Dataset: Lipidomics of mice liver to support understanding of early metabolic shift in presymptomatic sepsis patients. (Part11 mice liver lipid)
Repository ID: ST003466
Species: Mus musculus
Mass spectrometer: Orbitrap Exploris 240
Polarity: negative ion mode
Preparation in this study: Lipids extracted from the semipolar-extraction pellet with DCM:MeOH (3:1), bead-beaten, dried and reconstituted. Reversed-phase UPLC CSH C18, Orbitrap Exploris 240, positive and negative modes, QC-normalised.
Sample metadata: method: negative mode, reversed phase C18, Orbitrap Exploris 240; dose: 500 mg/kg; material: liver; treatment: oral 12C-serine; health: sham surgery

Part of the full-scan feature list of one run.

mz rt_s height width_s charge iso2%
870.547 459 4.3e6 13 1 15
792.531 459 1.3e6 14 1 45
933.520 459 1.1e6 14 1 9
854.522 459 7.3e5 14 1 -
249.978 459 2.9e5 9 - -
494.245 459 3.7e5 12 - -
607.328 459 3.0e5 10 1 -
887.528 459 2.8e5 14 1 -
938.534 460 6.9e5 10 1 -
819.550 460 5.2e5 18 - -
860.519 460 4.0e5 9 1 33
1000.505 461 8.0e5 9 1 15
1068.493 461 2.7e5 6 1 -
1062.477 461 2.9e5 8 - -
688.492 462 4.7e5 8 1 -
206.973 463 6.8e6 59 - -
341.049 463 2.8e5 9 - -
346.018 463 4.8e5 12 - -
964.546 463 3.8e5 21 - -
818.547 465 4.7e5 15 - -
958.533 466 8.3e5 14 1 22
896.563 467 1.7e6 14 1 15
831.584 467 7.2e5 12 1 -
1026.520 467 3.9e5 14 1 22
880.537 467 2.9e5 13 - -
828.575 467 2.2e7 12 1 -
864.575 467 6.4e5 9 1 18
830.582 469 3.2e6 12 - -
878.591 469 6.7e5 10 1 20
872.488 469 3.5e5 9 - -
738.507 471 4.9e7 9 1 12
1478.023 471 8.1e5 7 1 44
874.482 471 6.5e5 11 1 18
814.539 471 3.1e5 9 1 -
823.481 471 2.6e5 12 - -
806.495 472 2.8e6 10 1 16
868.465 472 1.7e6 11 1 -
796.466 472 4.2e5 11 1 35
852.492 472 3.0e5 10 - -
836.474 472 4.2e5 11 1 20
936.452 473 6.6e5 12 1 19
998.424 474 2.7e5 11 1 26
221.842 479 3.0e5 12 - -
962.468 482 8.8e5 11 1 20
822.481 482 4.3e5 12 - -
1030.455 482 3.3e5 11 1 25
884.470 482 3.0e5 11 1 -
833.514 483 1.6e6 10 - -
900.498 483 8.2e5 10 1 15
926.498 483 4.5e5 9 - -
878.505 483 3.1e5 10 1 31
894.481 484 1.8e6 10 1 18
1024.439 484 2.9e5 11 1 25
764.523 485 4.1e7 10 1 13
832.510 485 3.2e6 10 - -
887.565 485 2.4e6 8 1 16
491.359 485 4.5e5 31 - -
834.517 485 4.4e5 12 - -
898.504 485 3.4e5 9 - -
840.575 486 6.5e5 9 1 -
862.490 486 5.4e5 11 1 -
848.485 486 3.8e5 13 1 -
773.533 486 2.8e5 8 1 14
797.604 487 2.1e6 9 1 13
1480.039 488 3.5e5 7 1 49
852.575 490 1.3e6 15 1 -
714.507 491 2.1e7 9 1 11
782.495 491 1.6e6 9 1 13
790.556 491 4.6e5 11 - -
850.482 491 4.1e5 10 1 -
828.575 492 1.5e7 10 1 14
958.533 492 7.0e5 10 1 18
912.453 492 4.4e5 11 1 -
818.547 492 4.3e5 11 1 42
1026.520 492 3.7e5 11 1 -
876.480 492 2.8e5 8 1 -
844.465 492 9.0e5 9 1 17
896.563 493 1.3e6 11 1 15
964.550 495 3.3e5 11 1 -
746.512 495 1.3e6 9 1 12
568.494 498 3.5e5 9 1 -
899.565 498 2.9e5 9 1 -
776.523 504 7.0e5 9 1 14
840.575 505 1.4e6 10 1 16
740.523 506 1.5e7 10 1 12
808.510 506 1.5e6 10 1 14
870.481 506 8.9e5 10 1 15
816.576 506 7.3e5 11 1 -
790.537 506 6.2e5 9 1 16
876.498 506 4.4e5 11 1 -
854.591 507 2.3e6 13 1 16
938.468 507 5.3e5 11 1 16
772.528 510 3.3e5 12 1 14
219.845 511 5.2e5 67 - -
221.842 511 3.3e5 67 - -
812.581 517 3.0e5 10 1 14
764.523 520 1.6e6 15 1 -
304.914 521 6.9e5 72 - -
242.943 523 3.8e5 67 - -
816.575 526 1.2e6 11 1 14
838.596 529 3.3e5 12 1 14
740.523 529 1.5e6 11 1 12
887.565 529 3.5e5 9 1 16
722.512 535 2.6e6 10 1 13
855.594 535 4.1e5 11 1 -
790.499 537 2.7e5 9 1 -
854.591 537 7.4e5 11 - -
1076.537 539 4.4e5 11 1 19
1014.566 539 4.0e5 11 1 20
878.591 539 1.3e7 11 1 17
946.578 539 1.4e6 11 1 19
1008.549 539 7.6e5 11 1 20
868.562 539 4.7e5 11 1 -
775.596 539 2.8e5 10 1 13
249.978 541 3.1e5 4 - -
881.600 542 5.0e5 11 1 -
752.523 543 1.5e6 9 1 12
748.528 544 8.3e5 15 1 13
790.539 545 2.8e5 11 1 -
766.539 546 1.4e6 11 1 22
846.547 546 6.9e5 11 - -
778.560 547 6.0e6 11 1 12
904.606 547 5.0e5 11 1 18
908.517 547 3.8e5 10 1 17
847.550 548 3.0e5 11 1 -
341.049 552 4.4e5 85 1 -
854.591 559 6.3e5 10 1 15
256.955 561 1.7e6 95 - -
299.002 561 8.2e5 49 - -
252.997 561 3.1e5 49 - -
1070.508 562 3.4e5 17 1 22
856.538 564 5.7e5 14 1 -
941.553 564 4.5e5 15 - -
804.575 565 3.9e7 12 1 13
872.563 565 3.5e6 13 1 17
934.533 565 1.8e6 14 1 18
794.547 565 1.1e6 14 1 38
821.565 565 4.4e5 14 1 -
924.510 565 2.8e5 14 1 -
888.536 566 3.9e5 12 1 26
728.523 566 3.3e5 10 1 13
1002.520 566 9.4e5 16 1 -
862.533 566 4.6e5 15 1 45
918.555 566 3.0e5 14 1 35
940.549 567 8.3e5 15 - -
1064.491 568 2.8e5 16 1 -
219.845 572 3.2e5 8 - -
572.481 576 1.6e6 9 - -
766.538 576 3.5e5 11 1 -
584.517 577 5.8e5 9 1 -
574.478 577 5.5e5 9 1 8
671.398 577 3.2e5 7 1 44
681.427 578 2.7e5 7 1 -
650.497 578 2.6e6 8 1 8
599.500 578 7.3e5 10 1 11
573.485 578 5.8e5 10 - -
582.510 579 6.5e6 8 1 -
652.473 579 5.5e5 10 1 -
1053.539 579 4.0e5 14 1 -
938.552 579 3.1e5 15 - -
202.079 580 8.9e5 15 1 -
906.554 580 5.1e5 13 1 21
922.578 581 2.9e6 14 1 16
844.562 581 9.2e5 13 1 41
1052.536 581 6.9e5 15 - -
991.569 581 3.7e5 14 - -
854.591 581 3.9e7 11 1 15
984.549 581 1.6e6 13 1 19
871.581 581 3.6e5 14 - -
988.484 582 2.7e5 14 - -
790.539 583 1.6e7 10 1 14
990.565 583 6.9e5 14 - -
912.549 583 3.1e5 16 1 -
968.571 583 2.7e5 13 1 -
858.526 583 1.1e6 12 1 16
926.514 583 3.2e5 14 - -
920.496 584 6.6e5 12 1 15
832.597 586 4.5e5 18 - -
210.950 589 1.8e6 101 - -
880.606 589 1.8e6 11 1 16
493.242 589 1.3e6 92 - -
816.554 589 6.9e5 10 1 16
341.049 592 4.5e5 36 - -
219.845 593 4.5e5 14 - -
242.943 595 3.6e5 14 - -
221.842 597 2.9e5 14 - -
766.539 602 1.0e6 11 1 14
221.025 603 1.2e6 30 - -
207.976 604 3.3e5 29 - -
898.578 604 3.4e6 13 - -
820.563 604 1.1e6 13 1 -
1028.536 604 8.7e5 15 - -
882.553 604 6.3e5 13 1 17
555.384 604 4.2e5 9 1 16
1096.525 604 3.1e5 16 - -
1090.507 604 3.0e5 15 - -
960.549 605 1.8e6 13 1 18
966.565 605 8.3e5 14 1 -
914.552 606 3.7e5 13 1 -
830.591 606 3.8e7 12 1 14
